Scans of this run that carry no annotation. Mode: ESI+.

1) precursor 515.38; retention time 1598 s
m/z,RelativeIntensity
347.1406,101
385.1937,89
403.2033,358
441.2549,495
459.2660,999
497.3170,41

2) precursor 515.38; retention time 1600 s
m/z,RelativeIntensity
403.3616,61
441.2261,200
459.2684,999
497.3941,243
498.3994,46

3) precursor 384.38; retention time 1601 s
m/z,RelativeIntensity
284.2425,58
366.3861,999
367.3200,129

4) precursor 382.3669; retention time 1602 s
m/z,RelativeIntensity
340.3571,159
354.3730,666
382.3677,999

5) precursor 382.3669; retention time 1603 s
m/z,RelativeIntensity
326.3661,60
336.3309,81
340.3828,167
354.4104,999
364.3175,310
365.3269,58

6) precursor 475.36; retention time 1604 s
m/z,RelativeIntensity
418.2675,111
419.2172,323
457.5578,202
458.3378,999

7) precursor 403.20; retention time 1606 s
m/z,RelativeIntensity
149.0598,21
291.0779,63
347.1404,391
385.3098,18
403.2034,999

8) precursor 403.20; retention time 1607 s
m/z,RelativeIntensity
149.1414,43
165.0819,41
217.1537,153
263.2932,55
281.2577,43
291.1275,64
329.0754,79
345.2677,48
347.0960,999
357.3313,58
367.3252,61
385.3410,875
386.3682,50

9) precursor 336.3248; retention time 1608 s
m/z,RelativeIntensity
95.1121,91
111.1144,99
123.1201,105
151.1860,118
169.1983,52
193.1998,74
207.2540,41
211.2114,48
239.1453,43
253.2322,42
263.2342,42
281.3028,93
301.3508,258
319.3559,999

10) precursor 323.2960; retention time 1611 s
m/z,RelativeIntensity
123.1287,88
137.1178,122
151.1587,102
165.1765,105
169.1232,123
179.1567,98
183.1876,131
193.1772,97
197.1603,162
211.1888,139
225.2133,176
239.2112,227
249.2453,143
253.2277,142
267.2565,122
277.2992,364
287.2749,122
305.2906,999

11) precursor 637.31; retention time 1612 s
m/z,RelativeIntensity
581.3288,999
629.0182,149

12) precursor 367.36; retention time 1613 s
m/z,RelativeIntensity
97.1316,68
109.1178,130
111.1518,83
125.1293,89
137.1518,105
151.1292,206
165.1597,166
179.1876,90
191.1709,84
193.2133,96
205.2253,56
207.2308,106
233.2347,59
311.3386,85
331.3666,265
340.3967,213
349.3796,999
350.3496,81

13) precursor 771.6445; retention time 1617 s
m/z,RelativeIntensity
194.9455,78
243.9232,70
354.2215,67
407.3548,69
459.4459,79
460.4504,82
581.5425,71
599.4482,93
659.5839,289
692.9554,118
711.4813,158
712.4570,77
713.5378,114
735.7636,105
736.5198,999
753.6104,485
754.6329,379
762.6222,102

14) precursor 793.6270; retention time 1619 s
m/z,RelativeIntensity
221.2590,142
362.4113,225
407.4647,132
408.4016,999
507.4579,116
593.3920,114
608.5479,415
621.5545,166
681.8006,152
705.5844,145
733.7164,336
736.2573,147
751.6871,152
758.6740,193
763.6548,227
775.4576,632
776.5170,483
777.5166,121

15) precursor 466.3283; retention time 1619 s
m/z,RelativeIntensity
312.3472,274
448.3207,999
449.3492,450

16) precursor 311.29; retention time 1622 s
m/z,RelativeIntensity
95.1282,48
97.1121,83
109.1134,101
123.0996,117
137.1086,61
143.1364,64
151.1242,104
163.2055,45
165.1915,82
177.2126,57
191.2324,111
227.2416,48
235.2361,42
253.2402,81
255.1704,104
275.3152,292
279.2908,60
293.2574,999

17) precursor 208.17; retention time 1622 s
m/z,RelativeIntensity
95.0847,18
107.0851,36
124.1113,13
149.1317,43
163.1480,37
173.1322,159
180.1744,63
190.1588,16
191.1427,270
208.1692,999

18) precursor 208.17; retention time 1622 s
m/z,RelativeIntensity
173.1414,268
180.1643,501
190.1602,134
191.1135,999

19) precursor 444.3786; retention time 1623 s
m/z,RelativeIntensity
223.1847,225
224.1597,291
257.1642,146
260.1522,76
285.2645,114
286.2481,75
300.3239,367
311.3102,330
318.2680,211
345.2999,218
371.2255,211
382.3812,82
386.1348,129
388.1852,288
398.4318,91
408.6577,117
426.4522,999
427.3638,687

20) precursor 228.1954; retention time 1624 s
m/z,RelativeIntensity
95.0852,571
97.1008,204
109.1010,567
111.0801,97
119.0855,133
123.1167,81
133.1011,175
135.1167,71
137.0960,104
147.1166,125
149.1325,87
151.1122,66
151.1481,173
175.1480,999
193.1585,571
210.1851,621
211.1692,292
228.1956,545

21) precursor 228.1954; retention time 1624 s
m/z,RelativeIntensity
175.1361,406
193.1805,926
210.2169,143
211.1547,999

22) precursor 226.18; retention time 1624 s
m/z,RelativeIntensity
93.0696,25
95.0852,73
97.0645,19
107.0853,77
111.0804,19
121.1012,31
131.0856,47
147.1171,29
149.1323,43
163.1481,149
173.1324,309
180.1746,97
181.1586,51
191.1432,115
198.1855,56
208.1695,207
209.1536,217
226.1803,999

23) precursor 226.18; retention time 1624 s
m/z,RelativeIntensity
173.1244,388
191.1667,413
208.1601,999
209.1641,602

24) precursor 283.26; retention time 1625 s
m/z,RelativeIntensity
171.1245,43
185.2149,75
265.2465,999

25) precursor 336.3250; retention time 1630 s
m/z,RelativeIntensity
83.0261,122
97.1348,263
125.1020,97
138.1232,84
152.1574,214
164.1181,83
178.1352,173
180.1683,195
192.2283,247
194.2381,169
210.2101,89
220.2659,200
224.2355,88
234.2568,195
294.3671,65
301.3341,77
306.3209,269
318.3837,999

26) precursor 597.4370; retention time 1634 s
m/z,RelativeIntensity
369.2873,53
465.4662,43
495.5076,90
509.4710,63
512.4900,56
513.4641,171
523.4087,95
534.4971,45
537.5454,180
539.4575,114
541.4077,120
562.5054,52
578.8951,42
579.5179,557
580.4800,999

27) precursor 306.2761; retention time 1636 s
m/z,RelativeIntensity
135.1721,62
138.1033,59
152.0845,59
162.0979,59
175.1489,77
176.1400,97
177.2152,83
178.1556,81
180.2170,80
194.1090,77
208.1552,49
222.1945,75
250.1454,196
251.1154,109
264.1343,102
278.2581,65
288.2571,999
289.1185,204

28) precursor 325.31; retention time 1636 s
m/z,RelativeIntensity
95.0852,103
97.1009,95
109.1011,177
111.1167,91
121.1010,68
123.1168,168
125.1325,48
129.0910,67
135.0806,50
135.1169,55
137.1324,104
149.1326,81
151.1481,67
163.1481,49
165.1640,59
289.2888,72
307.2992,125
325.3074,999

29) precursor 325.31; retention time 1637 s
m/z,RelativeIntensity
97.1342,54
109.1123,74
111.1256,89
123.1055,148
137.1217,166
151.1194,63
157.1491,47
163.2145,64
181.1588,76
191.1511,78
205.1764,52
249.2756,80
269.2096,65
283.2027,97
289.3204,283
307.3057,999
308.2792,72

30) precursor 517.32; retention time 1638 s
m/z,RelativeIntensity
377.3467,96
391.3128,100
404.3380,63
405.3255,91
429.4914,50
443.3626,110
457.2467,130
459.4710,163
460.3836,61
461.2979,403
471.4933,79
473.5201,57
481.5237,114
485.5734,55
489.4765,49
498.8225,136
499.4574,999
500.3962,156

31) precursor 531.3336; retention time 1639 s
m/z,RelativeIntensity
419.2934,999
446.3529,88
473.4091,100
475.2926,486
495.4684,53
512.4255,63
513.4602,355
514.4312,41

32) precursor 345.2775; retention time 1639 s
m/z,RelativeIntensity
149.0597,51
173.0961,240
177.0911,51
201.1274,999
219.1379,66
289.0987,203
345.2784,948

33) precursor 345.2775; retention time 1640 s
m/z,RelativeIntensity
191.1633,53
201.1313,999
219.0957,159
261.2602,50
289.1643,141
327.3295,268

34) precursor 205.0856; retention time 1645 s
m/z,RelativeIntensity
95.1114,43
135.0246,411
149.0322,999
163.0931,110

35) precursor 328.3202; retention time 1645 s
m/z,RelativeIntensity
95.0852,133
97.1008,173
109.1010,110
111.1165,89
123.1168,93
156.1747,894
160.1691,92
184.2062,136
212.2373,903
267.2682,158
268.2997,312
280.2991,171
282.3152,244
298.3103,892
300.3258,183
310.3105,999
310.3459,276
311.2939,554

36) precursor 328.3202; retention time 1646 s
m/z,RelativeIntensity
293.2505,94
298.3069,124
300.3438,249
310.3166,999
311.2894,393

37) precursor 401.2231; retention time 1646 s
m/z,RelativeIntensity
289.0986,13
311.2944,273
312.2978,70
345.1614,236
401.2238,999

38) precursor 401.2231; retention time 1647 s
m/z,RelativeIntensity
311.3049,949
312.3081,266
345.2202,999
382.3533,78
383.3400,306
384.3153,56

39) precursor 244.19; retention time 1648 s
m/z,RelativeIntensity
95.0853,53
97.1010,161
107.0854,60
111.0804,51
111.1168,47
121.1011,101
163.1483,886
181.1588,999
198.1855,163
227.1645,519
244.1913,210

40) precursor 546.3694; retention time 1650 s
m/z,RelativeIntensity
293.2530,96
309.2677,80
391.4316,352
392.3730,71
434.3957,118
455.3880,56
459.3173,243
472.5645,64
473.4456,64
486.5192,92
487.3926,97
488.4251,165
490.3934,208
510.4935,80
511.4449,218
527.4802,224
528.5334,999
529.3945,867

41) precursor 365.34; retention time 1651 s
m/z,RelativeIntensity
109.0774,149
123.0748,135
137.1052,63
151.1600,98
165.1241,78
191.1814,50
205.1395,60
223.2220,45
253.2271,42
297.1386,79
307.2795,267
309.2413,49
323.4026,52
329.3463,110
347.2955,999
365.3444,144

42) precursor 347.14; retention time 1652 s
m/z,RelativeIntensity
201.1274,62
202.1308,87
291.0780,999
347.1405,427

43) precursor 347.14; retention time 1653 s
m/z,RelativeIntensity
123.1339,48
151.1966,41
202.1373,96
289.3268,49
291.1030,999
291.7918,49
329.3211,241

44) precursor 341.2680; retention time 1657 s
m/z,RelativeIntensity
97.0740,72
117.0076,115
229.1115,130
267.2525,489
268.2715,100
271.1568,103
281.2761,163
285.1929,181
295.2587,50
296.3539,86
299.1647,218
305.2860,108
313.3001,47
323.2994,999

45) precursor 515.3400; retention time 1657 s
m/z,RelativeIntensity
403.2039,132
441.2545,316
459.2659,999
497.3154,57

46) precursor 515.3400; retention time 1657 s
m/z,RelativeIntensity
403.3300,86
441.3383,212
459.2946,999
496.4873,75
497.4174,278
498.3690,52

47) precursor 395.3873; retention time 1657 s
m/z,RelativeIntensity
95.0853,442
97.1009,431
109.1011,999
111.1167,471
121.1011,107
123.1168,669
125.1324,121
127.1117,118
135.1168,94
137.1325,404
149.1326,210
151.1481,479
163.1481,79
165.1638,133
177.1636,70
179.1796,62
191.1795,143
339.2464,64

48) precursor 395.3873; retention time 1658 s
m/z,RelativeIntensity
95.1287,270
109.1189,593
111.1265,263
123.1342,459
125.1400,307
137.1407,316
139.1545,163
151.1205,606
165.1800,403
179.1776,225
191.2034,261
193.2001,435
233.2338,242
235.2699,208
339.3053,232
349.4029,143
359.3781,527
377.4129,999

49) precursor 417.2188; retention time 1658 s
m/z,RelativeIntensity
263.0466,98
305.0937,305
305.1300,133
307.1092,56
319.1092,119
361.1597,999
363.1722,68
375.1717,47
417.2189,613

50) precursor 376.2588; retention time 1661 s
m/z,RelativeIntensity
110.0674,77
193.2104,52
207.1613,66
235.1397,84
236.2319,577
249.2154,63
250.2409,999
277.2739,58
293.2318,217
302.2898,122
319.3222,55
320.3127,105
331.3542,44
340.3913,67
341.3354,52
357.3532,401
358.3323,952
359.3420,215

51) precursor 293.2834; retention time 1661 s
m/z,RelativeIntensity
95.0853,74
97.0645,44
97.1009,76
109.1010,100
111.1166,62
121.1010,54
123.1167,108
125.0960,64
135.1168,48
137.1326,63
139.1117,39
149.1325,69
151.1481,36
167.1430,78
177.1638,35
191.1796,68
275.2734,117
293.2831,999

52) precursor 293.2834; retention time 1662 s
m/z,RelativeIntensity
81.0994,41
95.1180,58
109.1182,98
121.1592,42
123.0786,137
137.1661,62
149.1362,78
151.1759,62
165.1162,109
167.1734,260
177.1996,71
191.2009,264
209.2103,46
219.2031,45
235.2470,59
275.2437,999
275.9290,44

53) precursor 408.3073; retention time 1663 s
m/z,RelativeIntensity
123.0438,107
182.8994,135
220.2720,117
221.1390,288
249.2489,116
250.1644,290
266.2973,151
278.1569,119
294.1905,98
295.0917,337
296.1012,489
361.3312,261
362.2969,246
372.3853,87
389.3183,275
390.3733,999
391.3379,127
408.3088,185

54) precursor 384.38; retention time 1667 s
m/z,RelativeIntensity
284.2415,59
324.3596,45
355.4132,107
356.4330,59
366.4160,999
367.3415,126

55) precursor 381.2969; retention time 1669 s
m/z,RelativeIntensity
109.1269,96
123.0928,97
125.1462,56
137.1126,120
151.1812,100
165.2079,55
193.2327,55
195.1929,50
207.2275,50
219.1598,52
237.1963,64
295.2950,53
307.2779,52
325.2678,372
335.3924,213
345.3593,149
362.3629,60
363.3186,999

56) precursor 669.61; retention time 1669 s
m/z,RelativeIntensity
181.0258,44
227.2006,230
301.1564,61
313.1191,43
369.1821,470
557.2057,258
613.2680,999

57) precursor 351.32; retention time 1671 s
m/z,RelativeIntensity
95.0915,68
109.0934,125
123.1393,150
165.2056,124
179.2275,51
207.2245,104
235.2370,63
267.3289,102
291.3007,53
295.3101,111
305.3446,46
307.3487,46
309.3560,85
315.3078,146
333.3623,999
334.4097,109

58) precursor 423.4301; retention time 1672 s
m/z,RelativeIntensity
109.1011,66
123.1168,389
140.1434,999
149.0597,40
284.2953,64
350.3416,142
405.3726,49
406.4049,112
423.4309,533

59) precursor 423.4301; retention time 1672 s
m/z,RelativeIntensity
123.1082,84
140.1302,282
319.3905,45
349.3997,67
350.3120,184
363.2866,53
367.2535,87
377.3529,248
382.2017,111
387.3655,92
405.3445,999
406.4174,450

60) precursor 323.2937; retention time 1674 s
m/z,RelativeIntensity
95.0852,565
97.1009,312
109.1010,860
111.1166,275
113.0595,953
123.0803,344
123.1167,855
127.0753,306
137.0961,383
137.1325,736
141.0909,285
151.1117,286
151.1480,588
155.1066,373
165.1638,352
277.2888,271
305.2838,462
323.2918,999

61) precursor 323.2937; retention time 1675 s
m/z,RelativeIntensity
123.1213,99
137.1252,133
151.1790,103
165.1656,93
179.1870,105
183.1752,125
193.2010,98
197.1716,182
207.1884,94
211.1625,158
225.2073,188
239.2004,248
249.2738,157
253.2264,148
267.2449,126
277.2937,369
287.2913,117
305.2892,999

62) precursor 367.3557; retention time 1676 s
m/z,RelativeIntensity
95.0852,413
97.1008,496
109.1011,885
111.1165,571
121.1008,166
123.1168,999
125.1327,195
135.1165,168
137.1325,542
141.1280,140
149.1323,232
151.1480,510
163.1483,196
165.1638,269
191.1797,197
205.1947,157
322.3093,133
349.3472,193

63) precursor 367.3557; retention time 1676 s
m/z,RelativeIntensity
109.1247,125
111.1274,72
123.1262,168
125.1445,84
137.1324,99
151.1865,176
179.1848,57
191.2165,74
193.1868,85
207.2020,99
225.2055,48
233.2070,70
283.2512,50
307.3525,70
311.3154,53
323.3779,48
331.3460,254
349.3576,999

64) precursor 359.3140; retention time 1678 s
m/z,RelativeIntensity
191.1674,237
205.2000,46
233.2318,51
303.2206,75
341.3620,999
342.3329,85

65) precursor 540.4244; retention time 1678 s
m/z,RelativeIntensity
123.1168,175
283.2631,91
340.3207,999
366.3363,43
540.4255,346

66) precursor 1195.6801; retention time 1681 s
m/z,RelativeIntensity
428.7994,248
587.5725,252
609.4545,390
713.8132,350
821.6711,598
841.7417,372
911.5759,370
931.7343,271
939.8483,306
1089.5865,339
1106.9249,264
1108.0800,276
1132.7062,342
1147.4351,299
1159.7183,568
1177.9507,999
1178.9113,774
1180.8416,335

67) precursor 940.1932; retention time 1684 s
m/z,RelativeIntensity
171.1380,267
199.1694,942
227.2008,999
255.2320,284
340.0049,206

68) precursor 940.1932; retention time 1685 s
m/z,RelativeIntensity
199.0899,102
227.1631,226
255.1962,79
339.9555,118
566.1039,999
584.1296,351
923.1431,50
923.7491,67

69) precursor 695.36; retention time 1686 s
m/z,RelativeIntensity
102.1275,999
311.2942,138
312.2977,140

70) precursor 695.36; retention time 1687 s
m/z,RelativeIntensity
467.2638,70
555.5828,66
563.4778,127
565.4526,95
583.5453,64
593.5010,195
594.4899,486
607.4164,134
608.5353,97
621.5112,145
635.5511,176
637.5535,379
639.2650,301
651.7674,66
660.6321,149
676.9589,138
677.6522,687
678.6464,999

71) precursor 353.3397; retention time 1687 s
m/z,RelativeIntensity
284.3034,42
295.3468,86
309.3161,73
326.3278,346
336.3233,999
337.3691,107

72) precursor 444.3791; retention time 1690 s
m/z,RelativeIntensity
205.2415,71
223.1056,198
224.1753,139
300.3256,328
311.3780,162
318.2208,121
325.3682,84
356.3915,58
371.2658,142
381.3075,61
384.4365,41
386.3857,191
387.2975,68
388.2825,419
409.4232,52
425.1394,57
426.3933,999
427.3622,596

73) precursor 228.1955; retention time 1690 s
m/z,RelativeIntensity
95.0852,561
97.0645,65
97.1009,196
109.1010,568
111.0803,80
119.0854,130
123.1166,83
133.1012,182
135.1166,74
137.0962,109
147.1168,86
149.1324,98
151.1480,159
175.1481,999
193.1587,655
210.1852,618
211.1692,318
228.1954,570

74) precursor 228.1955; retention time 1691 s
m/z,RelativeIntensity
193.1902,855
210.1690,131
211.1805,999

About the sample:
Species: Homo sapiens
Instrument: LTQ Orbitrap Velos
Treatment: icMERS-CoV infection
Extract: MPLEx chloroform phase (lipids)
Material: primary human microvascular endothelial cells
Time: 48 h
Method: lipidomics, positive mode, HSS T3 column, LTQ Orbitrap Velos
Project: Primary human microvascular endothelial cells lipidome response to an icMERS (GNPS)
